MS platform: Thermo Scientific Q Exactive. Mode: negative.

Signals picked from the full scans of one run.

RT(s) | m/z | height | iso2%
478 | 169.007 | 1.8e5 | -
479 | 152.002 | 2.9e5 | -
479 | 79.957 | 1.4e5 | -
479 | 137.024 | 1.2e5 | -
479 | 93.034 | 1.2e5 | -
479 | 116.004 | 2.9e5 | -
479 | 256.039 | 2.8e5 | -
479 | 198.954 | 2.1e5 | -
479 | 171.004 | 1.8e5 | -
479 | 258.921 | 1.6e5 | -
479 | 224.007 | 2.0e5 | -
479 | 182.002 | 1.2e5 | -
480 | 216.981 | 7.1e5 | 4
480 | 231.992 | 3.9e5 | -
480 | 222.010 | 1.6e5 | -
480 | 145.050 | 1.5e5 | -
480 | 312.908 | 1.2e5 | -
481 | 330.919 | 2.3e5 | 42
481 | 144.012 | 5.0e5 | -
481 | 96.922 | 1.9e5 | -
482 | 130.889 | 1.4e5 | -
482 | 128.892 | 1.4e5 | -
482 | 208.934 | 6.1e5 | -
482 | 100.022 | 4.8e5 | -
482 | 140.986 | 4.6e5 | -
482 | 210.931 | 2.7e5 | -
482 | 303.146 | 9.8e5 | -
482 | 115.003 | 5.9e5 | -
482 | 168.066 | 2.5e5 | -
482 | 99.009 | 1.3e5 | -
483 | 261.088 | 1.3e5 | -
483 | 115.040 | 4.8e5 | -
483 | 140.986 | 4.5e5 | -
483 | 191.082 | 4.5e5 | -
483 | 94.965 | 2.6e5 | -
484 | 141.980 | 2.0e5 | -
484 | 132.012 | 6.1e5 | -
484 | 118.969 | 1.5e5 | -
484 | 97.004 | 1.2e5 | -
485 | 235.072 | 5.2e5 | -
485 | 137.986 | 1.2e5 | -
485 | 411.107 | 4.6e5 | 30
485 | 114.031 | 2.5e5 | -
485 | 85.029 | 2.5e5 | -
486 | 193.013 | 5.5e5 | 35
486 | 128.999 | 3.5e5 | -
486 | 130.996 | 2.5e5 | -
486 | 319.139 | 1.3e5 | -
486 | 272.034 | 1.3e5 | -
487 | 321.112 | 1.4e5 | -
487 | 276.977 | 2.8e5 | -
487 | 150.056 | 1.7e5 | -
487 | 274.002 | 1.5e5 | -
487 | 227.067 | 3.1e5 | -
487 | 148.040 | 1.6e5 | -
488 | 175.001 | 2.3e5 | -
488 | 142.998 | 6.8e5 | -
488 | 208.985 | 6.4e5 | -
488 | 155.911 | 5.2e5 | 76
488 | 116.972 | 4.4e5 | -
488 | 190.037 | 4.2e5 | -
488 | 297.031 | 2.6e5 | -
488 | 287.964 | 2.3e5 | -
488 | 220.032 | 2.1e5 | -
488 | 191.019 | 2.0e5 | -
488 | 192.030 | 1.8e5 | -
488 | 259.039 | 1.3e5 | -
488 | 228.993 | 8.2e5 | -
488 | 87.045 | 3.5e5 | -
488 | 341.032 | 2.9e5 | 37
488 | 71.013 | 2.1e5 | -
488 | 170.024 | 1.6e5 | -
488 | 243.098 | 1.5e5 | -
488 | 186.924 | 1.3e5 | -
488 | 265.037 | 1.3e5 | -
489 | 117.019 | 2.5e5 | -
489 | 194.045 | 2.5e5 | -
489 | 210.982 | 2.0e5 | -
489 | 205.050 | 1.5e5 | -
489 | 197.042 | 1.2e5 | -
489 | 136.891 | 5.6e5 | -
489 | 305.056 | 4.7e5 | -
489 | 224.067 | 4.3e5 | -
489 | 226.012 | 2.1e5 | -
489 | 294.032 | 4.3e5 | -
489 | 135.894 | 2.0e5 | -
489 | 225.051 | 1.2e5 | -
490 | 258.055 | 9.4e5 | -
490 | 329.152 | 2.0e5 | -
490 | 173.009 | 2.0e5 | -
491 | 373.034 | 1.5e5 | -
493 | 210.949 | 9.3e5 | -
493 | 73.029 | 8.5e5 | -
493 | 225.026 | 2.7e5 | -
493 | 256.039 | 2.3e5 | -
493 | 197.808 | 1.6e5 | -
494 | 223.028 | 2.9e5 | -
494 | 106.041 | 1.8e5 | -
494 | 246.056 | 1.3e5 | -
495 | 296.029 | 1.5e5 | -
